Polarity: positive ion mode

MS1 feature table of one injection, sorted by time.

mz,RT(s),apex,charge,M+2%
333.144,656,2.0e1,-,-
141.962,657,5.0e1,-,-
128.954,658,4.0e1,-,-
1016.537,658,2.6e1,-,-
1016.552,659,3.2e1,1,47
186.963,659,4.0e1,-,-
494.342,660,1.9e1,-,-
578.292,660,2.9e1,-,-
141.967,661,5.4e1,-,-
182.973,661,2.7e1,-,-
351.152,662,2.0e1,-,-
165.993,663,1.8e1,-,-
223.989,663,1.6e1,-,-
348.144,663,2.1e1,-,-
595.295,664,3.4e1,-,-
578.274,664,3.2e1,-,-
487.250,665,5.2e1,-,-
154.995,665,1.7e1,-,-
469.239,665,2.3e1,-,-
505.259,666,6.5e1,1,-
527.236,666,2.4e1,-,-
186.966,666,4.9e1,-,-
140.999,666,1.6e1,-,-
115.965,666,1.6e1,-,-
139.991,667,3.7e1,-,-
488.258,667,1.6e1,-,-
186.960,668,4.1e1,-,-
558.179,668,2.4e1,-,-
291.200,669,4.8e1,-,-
494.330,669,3.2e1,-,-
141.991,669,1.9e1,-,-
527.241,669,2.0e1,-,-
506.271,669,1.6e1,-,-
337.279,670,5.4e1,-,-
158.006,670,2.2e1,-,-
982.569,670,1.8e1,-,-
182.961,671,1.7e1,-,-
334.251,672,6.5e1,-,-
633.207,672,4.5e1,-,-
469.233,672,2.3e1,-,-
452.249,672,4.6e1,-,-
287.630,672,2.4e1,-,-
240.103,672,1.8e1,-,-
635.210,673,4.9e1,-,-
130.971,673,2.9e1,-,-
505.262,673,6.0e1,-,-
561.277,673,3.3e1,-,-
632.212,674,2.9e1,-,-
634.209,674,2.2e1,-,-
143.962,674,2.2e1,-,-
186.962,675,3.2e1,-,-
143.966,675,2.1e1,-,-
601.270,675,2.2e1,-,-
637.205,675,2.0e1,-,-
1352.742,675,1.8e1,-,-
1014.799,675,1.6e1,-,-
1015.047,675,1.6e1,-,-
184.991,676,2.9e1,-,-
113.017,676,1.7e1,-,-
100.510,676,2.9e1,-,-
184.985,676,2.6e1,-,-
241.889,677,1.7e1,-,-
223.996,677,1.6e1,-,-
1352.408,677,1.6e1,-,-
620.268,677,1.6e1,-,-
440.277,677,2.1e1,-,-
337.282,678,5.4e1,-,-
532.356,678,4.7e1,-,-
261.224,678,4.5e1,-,-
546.370,678,3.2e1,-,-
412.214,678,2.7e1,-,-
115.968,678,2.3e1,-,-
1014.799,678,1.6e1,-,-
636.207,679,1.9e1,-,-
696.418,679,3.6e1,-,-
263.245,679,2.8e1,-,-
368.156,679,2.4e1,-,-
580.292,680,4.9e1,-,-
141.964,680,4.3e1,-,-
355.286,680,3.4e1,-,-
130.971,680,3.1e1,-,-
182.971,680,2.8e1,-,-
696.431,680,2.6e1,-,-
261.229,680,3.5e1,-,-
515.326,680,2.1e1,-,-
288.637,680,1.6e1,-,-
635.205,681,4.4e1,-,-
632.201,681,3.1e1,-,-
581.283,681,2.5e1,-,-
240.103,681,2.1e1,-,-
634.208,681,2.0e1,-,-
546.360,681,4.4e1,-,-
633.213,681,4.1e1,-,-
568.222,681,1.9e1,-,-
523.311,682,6.7e1,-,-
563.176,682,2.5e1,-,-
1024.585,682,2.2e1,-,-
498.332,682,1.8e1,-,-
558.176,683,6.0e1,-,-
1010.514,683,3.3e1,-,-
467.129,683,3.2e1,-,-
141.004,683,1.6e1,-,-
523.294,683,5.0e1,-,-
211.043,683,1.8e1,-,-
596.325,683,1.6e1,-,-
532.350,684,4.5e1,-,-
560.188,684,3.2e1,-,-
275.209,684,2.3e1,-,-
1063.435,684,2.0e1,-,-
111.986,684,1.9e1,-,-
443.182,684,1.6e1,-,-
527.245,684,6.5e1,1,-
1009.503,684,4.6e1,-,-
701.379,684,4.5e1,-,-
553.278,684,2.2e1,-,-
560.385,685,7.3e1,-,-
336.264,685,5.9e1,-,-
561.185,685,5.4e1,-,-
482.328,685,4.8e1,-,-
985.575,685,4.3e1,-,-
506.269,685,3.7e1,-,-
141.963,685,3.5e1,-,-
184.991,685,2.4e1,-,-
524.287,685,2.1e1,-,-
370.171,685,2.0e1,-,-
992.609,685,5.2e1,-,-
1011.515,685,3.6e1,-,-
577.212,685,3.3e1,-,-
410.198,685,2.5e1,-,-
1067.456,685,2.2e1,-,-
403.148,685,1.7e1,-,-
955.586,686,6.3e1,-,-
261.228,686,4.7e1,-,-
392.188,686,2.2e1,-,-
546.212,686,1.6e1,-,-
336.268,686,5.8e1,-,-
473.162,687,2.2e1,-,-
542.324,688,7.2e1,-,-
1025.606,688,6.5e1,-,-
998.627,688,5.8e1,-,-
113.969,688,3.6e1,-,-
637.210,688,2.4e1,-,-
567.215,688,1.9e1,-,-
287.633,689,6.9e1,-,-
507.275,689,5.9e1,-,-
1026.594,689,5.3e1,-,-
548.805,689,2.5e1,-,-
574.252,689,2.1e1,-,-
636.209,689,1.9e1,-,-
575.259,689,1.8e1,-,-
576.258,689,1.7e1,-,-
483.326,689,1.6e1,-,-
550.292,689,1.6e1,-,-
635.220,689,4.5e1,-,-
526.279,689,3.7e1,-,-
539.753,689,3.3e1,-,-
541.763,689,2.8e1,-,-
547.805,689,2.6e1,-,-
596.326,689,2.5e1,-,-
182.977,689,2.5e1,-,-
240.100,689,2.4e1,-,-
278.629,689,2.3e1,-,-
289.633,689,2.2e1,-,-
600.197,689,1.9e1,-,-
508.293,689,1.9e1,-,-
288.141,689,1.6e1,-,-
580.289,690,5.7e1,-,-
540.763,690,3.4e1,-,-
412.212,690,7.3e1,-,-
559.179,690,5.2e1,1,-
632.201,690,3.2e1,-,-
182.971,690,2.8e1,-,-
600.185,690,2.1e1,-,-
158.969,691,5.0e1,-,-
229.053,691,4.2e1,-,-
1010.527,691,3.2e1,-,-
471.253,691,3.0e1,-,-
260.211,691,1.7e1,-,-
130.968,691,1.7e1,-,-
991.501,691,1.6e1,-,-
502.328,691,2.2e1,-,-
1063.415,691,2.0e1,-,-
336.268,692,6.6e1,-,-
489.256,692,6.3e1,-,-
259.212,692,6.3e1,-,-
392.193,692,1.9e1,-,-
986.544,692,1.8e1,-,-
1024.602,692,7.3e1,-,-
1009.515,692,5.4e1,1,-
1011.532,692,3.6e1,-,-
1077.507,692,3.4e1,1,-
521.156,692,2.2e1,-,-
999.640,692,2.2e1,-,-
1072.524,693,3.2e1,-,-
561.383,693,2.9e1,-,-
956.586,693,2.8e1,-,-
1048.551,693,2.5e1,-,-
1020.585,693,2.0e1,-,-
1088.552,693,1.6e1,-,-
243.217,693,4.2e1,-,-
